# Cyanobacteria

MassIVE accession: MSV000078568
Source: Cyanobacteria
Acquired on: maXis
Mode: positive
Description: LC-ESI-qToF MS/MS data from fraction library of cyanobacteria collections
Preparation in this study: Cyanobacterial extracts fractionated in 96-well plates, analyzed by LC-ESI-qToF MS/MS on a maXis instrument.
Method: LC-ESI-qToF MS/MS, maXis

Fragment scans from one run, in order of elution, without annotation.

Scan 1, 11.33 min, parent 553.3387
{96.0809, 60}; {123.1192, 58}; {128.0572, 55}; {254.2883, 51}; {258.1827, 54}
{260.2431, 155}; {275.1895, 51}; {441.2221, 206}; {442.2209, 65}; {497.2776, 999}
{498.2853, 539}; {498.3958, 54}; {499.2837, 78}; {532.4745, 148}; {550.4108, 55}
{550.4833, 196}; {551.3621, 68}; {551.6057, 53}

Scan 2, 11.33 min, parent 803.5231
{146.1171, 60}; {164.9407, 63}; {224.1693, 55}; {226.9571, 100}; {259.0885, 71}
{475.3238, 104}; {497.3094, 496}; {498.3128, 74}; {515.2657, 60}; {633.3517, 52}
{665.4656, 50}; {671.3936, 55}; {763.5938, 50}; {800.5378, 190}; {800.6174, 53}
{801.5598, 192}; {801.5843, 146}; {803.5272, 999}

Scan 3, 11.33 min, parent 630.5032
{151.0712, 167}; {226.9550, 138}; {262.1797, 175}; {362.9247, 193}; {372.2584, 111}
{375.3021, 125}; {405.3166, 140}; {416.3479, 113}; {430.9123, 150}; {432.3450, 138}
{435.3262, 119}; {462.3504, 195}; {612.5095, 113}; {627.5491, 315}; {628.4521, 170}
{628.4907, 114}; {628.5407, 307}; {630.5038, 999}

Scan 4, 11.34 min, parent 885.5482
{117.0691, 111}; {327.1925, 95}; {471.1541, 95}; {540.3953, 100}; {549.2546, 118}
{596.4533, 111}; {607.2883, 213}; {616.4034, 106}; {624.4572, 97}; {627.2615, 172}
{631.4333, 97}; {747.4948, 600}; {748.5003, 380}; {749.5139, 134}; {751.5746, 97}
{825.5231, 109}; {883.7001, 102}; {885.5517, 999}

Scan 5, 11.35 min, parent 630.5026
{150.0657, 130}; {151.0906, 93}; {226.9501, 190}; {294.9422, 95}; {374.3022, 106}
{404.3158, 140}; {404.3489, 89}; {430.9678, 113}; {462.3529, 136}; {463.3448, 95}
{593.3600, 97}; {598.8902, 100}; {610.4370, 134}; {627.4568, 270}; {627.5452, 660}
{628.4849, 156}; {628.5443, 357}; {630.5062, 999}

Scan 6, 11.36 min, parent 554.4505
{102.0590, 70}; {142.9365, 58}; {152.0683, 66}; {262.2457, 75}; {276.2616, 60}
{279.2036, 60}; {285.2203, 59}; {465.5238, 60}; {480.3873, 56}; {483.5771, 68}
{491.3683, 67}; {497.2768, 125}; {498.2863, 56}; {509.5339, 63}; {516.5058, 63}
{536.8101, 55}; {551.6151, 60}; {554.4514, 999}

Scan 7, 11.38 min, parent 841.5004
{164.9329, 50}; {226.9507, 224}; {294.9302, 85}; {301.1765, 76}; {362.9319, 73}
{430.9089, 71}; {462.5186, 55}; {495.2928, 81}; {564.3058, 58}; {773.5164, 999}
{774.5201, 514}; {775.5244, 95}; {776.5264, 62}; {795.4967, 90}; {796.5074, 69}
{830.4618, 58}; {837.6559, 86}; {839.5291, 54}

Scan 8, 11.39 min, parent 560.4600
{109.1014, 88}; {121.1066, 114}; {151.0980, 88}; {156.1799, 130}; {226.9550, 98}
{278.2219, 92}; {380.3039, 114}; {478.3394, 92}; {526.4603, 138}; {528.3314, 100}
{543.2626, 112}; {543.4667, 96}; {544.4684, 248}; {557.4863, 178}; {558.4256, 156}
{558.4836, 154}; {558.5596, 595}; {560.4638, 999}

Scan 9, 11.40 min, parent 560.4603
{157.0967, 33}; {219.0317, 34}; {236.9762, 35}; {260.2387, 64}; {266.2461, 45}
{285.2401, 58}; {502.8979, 35}; {522.8150, 34}; {525.8412, 34}; {526.4643, 82}
{544.4736, 150}; {545.4738, 72}; {557.4848, 180}; {557.5623, 57}; {558.4238, 35}
{558.5005, 91}; {558.5558, 332}; {560.4640, 999}

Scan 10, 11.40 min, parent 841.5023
{226.9501, 217}; {495.2936, 146}; {496.3054, 109}; {559.2975, 91}; {566.8912, 158}
{634.4067, 99}; {638.4340, 84}; {773.5175, 999}; {774.5246, 719}; {775.5219, 140}
{776.5600, 84}; {777.5563, 111}; {795.5068, 106}; {796.4905, 80}; {837.5717, 147}
{838.6913, 95}; {838.7646, 80}; {839.6653, 135}

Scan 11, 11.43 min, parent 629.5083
{131.0631, 87}; {226.9478, 122}; {261.1683, 87}; {276.1706, 92}; {315.1932, 92}
{372.2464, 108}; {375.2400, 90}; {443.7881, 88}; {513.4322, 108}; {550.5001, 122}
{560.4589, 191}; {584.4825, 98}; {609.4623, 102}; {626.4200, 100}; {626.5271, 222}
{627.4720, 252}; {627.5419, 92}; {629.5128, 999}

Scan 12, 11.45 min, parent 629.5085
{129.0702, 52}; {179.0643, 48}; {226.9517, 57}; {277.1733, 47}; {279.1902, 87}
{280.1924, 62}; {315.1902, 47}; {351.2161, 53}; {369.2528, 52}; {373.3911, 55}
{485.4210, 50}; {488.2931, 50}; {531.4323, 48}; {551.4899, 52}; {595.3926, 51}
{627.3536, 87}; {627.4596, 109}; {629.5098, 999}

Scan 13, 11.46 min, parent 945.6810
{158.9729, 44}; {164.9301, 49}; {232.9072, 60}; {256.3113, 40}; {291.1361, 38}
{345.1662, 43}; {424.2546, 40}; {438.4942, 62}; {482.1945, 40}; {489.8029, 44}
{592.4531, 38}; {646.4049, 42}; {678.4402, 38}; {693.4830, 45}; {705.0677, 38}
{942.6314, 41}; {943.6671, 72}; {945.6855, 999}

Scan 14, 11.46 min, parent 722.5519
{158.9642, 54}; {164.9224, 51}; {385.2252, 51}; {438.3326, 56}; {447.7670, 54}
{520.9952, 66}; {650.4410, 115}; {651.4442, 70}; {653.4365, 77}; {659.3986, 51}
{669.2996, 52}; {675.6170, 55}; {685.4381, 176}; {718.8130, 130}; {719.5021, 68}
{719.8152, 127}; {720.8172, 61}; {722.5510, 999}

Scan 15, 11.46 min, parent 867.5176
{226.9492, 107}; {389.8404, 54}; {430.9238, 85}; {436.8712, 52}; {519.3014, 98}
{521.3110, 108}; {545.1282, 56}; {566.8681, 72}; {593.2599, 67}; {662.4790, 61}
{735.4955, 53}; {796.5939, 63}; {799.5289, 999}; {800.5384, 447}; {801.5407, 137}
{821.5100, 75}; {864.6483, 72}; {865.6808, 118}

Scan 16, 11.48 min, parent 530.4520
{131.0790, 22}; {151.1490, 25}; {158.9626, 23}; {166.0694, 31}; {215.1601, 24}
{226.9490, 100}; {253.0902, 26}; {253.1536, 54}; {254.1597, 39}; {262.2431, 21}
{276.1402, 33}; {289.1458, 22}; {418.9782, 21}; {461.2043, 31}; {463.2025, 23}
{526.1227, 24}; {528.4857, 27}; {530.4531, 999}

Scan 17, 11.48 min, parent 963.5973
{163.9422, 42}; {223.0881, 36}; {293.1396, 31}; {295.9539, 32}; {323.1891, 34}
{373.3677, 31}; {422.2192, 36}; {438.5031, 30}; {494.5669, 31}; {522.6042, 52}
{659.3588, 138}; {660.3710, 43}; {707.3572, 47}; {708.3672, 59}; {799.5313, 47}
{960.7056, 44}; {961.5975, 63}; {963.5993, 999}

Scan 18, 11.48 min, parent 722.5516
{209.1995, 27}; {226.9562, 31}; {285.2198, 24}; {299.1713, 24}; {613.6053, 36}
{650.4319, 41}; {651.4437, 50}; {658.1874, 30}; {680.4155, 28}; {685.4356, 89}
{686.4432, 25}; {718.8015, 52}; {719.4811, 33}; {719.5251, 47}; {719.8160, 88}
{720.4183, 29}; {720.5264, 35}; {722.5528, 999}

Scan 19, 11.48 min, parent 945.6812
{151.0781, 53}; {200.0522, 54}; {259.1773, 53}; {307.1800, 56}; {387.2903, 59}
{404.9607, 59}; {438.2739, 51}; {438.4957, 56}; {522.6069, 91}; {567.3961, 61}
{604.3616, 53}; {652.4808, 56}; {675.2543, 54}; {812.4493, 51}; {823.5284, 56}
{941.6919, 59}; {941.7847, 86}; {945.6829, 999}

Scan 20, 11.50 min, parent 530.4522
{158.9625, 39}; {165.0611, 43}; {183.0740, 48}; {238.2490, 43}; {253.1505, 82}
{266.2859, 70}; {270.2708, 38}; {273.2205, 38}; {276.2806, 47}; {284.2954, 76}
{347.0500, 42}; {362.9286, 41}; {381.2888, 48}; {510.4865, 85}; {512.4385, 40}
{512.4963, 42}; {528.4889, 64}; {530.4507, 999}

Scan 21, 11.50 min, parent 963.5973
{104.1056, 43}; {150.9164, 46}; {221.1596, 51}; {226.9527, 81}; {389.3759, 51}
{425.3940, 49}; {441.3123, 50}; {498.3133, 44}; {654.4283, 47}; {659.3520, 175}
{660.3605, 162}; {707.3552, 122}; {803.5615, 59}; {820.5254, 49}; {958.8091, 45}
{961.5760, 49}; {961.7506, 69}; {963.6010, 999}

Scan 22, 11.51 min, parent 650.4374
{142.9372, 138}; {201.0977, 88}; {210.9213, 90}; {282.1988, 98}; {362.9190, 122}
{396.2116, 138}; {438.2232, 128}; {559.4724, 90}; {588.4182, 100}; {632.3821, 102}
{647.4414, 398}; {647.4955, 174}; {647.5040, 244}; {648.4290, 130}; {648.5040, 154}
{648.5504, 140}; {648.5963, 142}; {650.4408, 999}

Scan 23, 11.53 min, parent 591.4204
{226.9607, 82}; {250.2487, 79}; {279.1905, 869}; {280.1956, 225}; {281.2007, 108}
{311.2545, 86}; {335.1159, 84}; {464.5147, 82}; {517.3871, 999}; {517.4384, 82}
{518.3887, 423}; {518.4588, 93}; {555.3386, 90}; {588.4898, 390}; {589.4002, 259}
{589.4490, 196}; {589.5010, 227}; {589.5555, 97}

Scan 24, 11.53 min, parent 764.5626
{91.0524, 78}; {131.0905, 64}; {158.9579, 72}; {182.8905, 64}; {226.9541, 75}
{241.0529, 83}; {293.1432, 64}; {338.8866, 75}; {430.9081, 74}; {445.2943, 69}
{482.3244, 83}; {488.4603, 81}; {522.5941, 93}; {596.4080, 66}; {692.4566, 93}
{762.5720, 87}; {762.8275, 89}; {764.5617, 999}

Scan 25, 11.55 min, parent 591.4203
{226.9474, 54}; {279.1938, 491}; {280.1945, 83}; {313.2701, 46}; {333.2466, 49}
{365.3094, 39}; {456.8432, 40}; {517.3875, 999}; {518.3918, 273}; {519.3883, 84}
{588.3994, 43}; {588.4344, 41}; {588.5003, 97}; {588.5420, 53}; {589.3960, 99}
{589.4379, 38}; {589.4828, 120}; {591.4272, 123}

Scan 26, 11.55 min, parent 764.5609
{147.0399, 101}; {188.1554, 74}; {226.9513, 78}; {281.1344, 78}; {313.2697, 110}
{332.1101, 70}; {356.1990, 72}; {369.2267, 90}; {430.9062, 70}; {482.3104, 90}
{522.6024, 177}; {600.5381, 70}; {650.4480, 83}; {696.4283, 74}; {706.1582, 86}
{724.0037, 75}; {762.5536, 158}; {764.5654, 999}

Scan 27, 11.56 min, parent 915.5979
{74.0049, 94}; {237.2183, 82}; {354.2858, 84}; {495.2983, 95}; {496.2936, 97}
{578.2888, 97}; {631.3207, 110}; {773.5000, 92}; {779.5257, 405}; {780.5285, 342}
{781.5372, 224}; {784.5887, 100}; {784.6527, 90}; {911.6808, 100}; {912.5667, 92}
{912.7208, 86}; {913.5826, 521}; {915.5997, 999}

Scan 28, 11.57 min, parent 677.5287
{122.1009, 134}; {155.0775, 104}; {164.9201, 134}; {189.1669, 102}; {219.1318, 102}
{232.9068, 125}; {242.9296, 94}; {335.2238, 106}; {363.2202, 106}; {551.3506, 102}
{575.4143, 96}; {595.5054, 162}; {609.3693, 119}; {634.4167, 125}; {643.4240, 104}
{675.4666, 104}; {675.5109, 115}; {677.5291, 999}

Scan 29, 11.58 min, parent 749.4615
{313.2709, 24}; {421.2336, 33}; {469.2726, 50}; {483.2734, 29}; {493.2625, 30}
{494.2686, 43}; {510.2637, 47}; {511.2695, 999}; {512.2731, 300}; {513.2744, 39}
{519.2964, 32}; {574.5257, 40}; {709.3780, 46}; {711.3849, 24}; {746.8447, 55}
{747.5002, 201}; {747.8447, 50}; {749.4644, 720}

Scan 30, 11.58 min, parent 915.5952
{226.9479, 79}; {495.2906, 75}; {515.3195, 55}; {631.3286, 71}; {637.3006, 59}
{657.3451, 60}; {660.3625, 57}; {779.5323, 79}; {780.5330, 108}; {781.5212, 79}
{849.5509, 196}; {850.5558, 182}; {851.5604, 59}; {910.8262, 80}; {912.5946, 66}
{913.5831, 954}; {913.7257, 58}; {915.5977, 999}
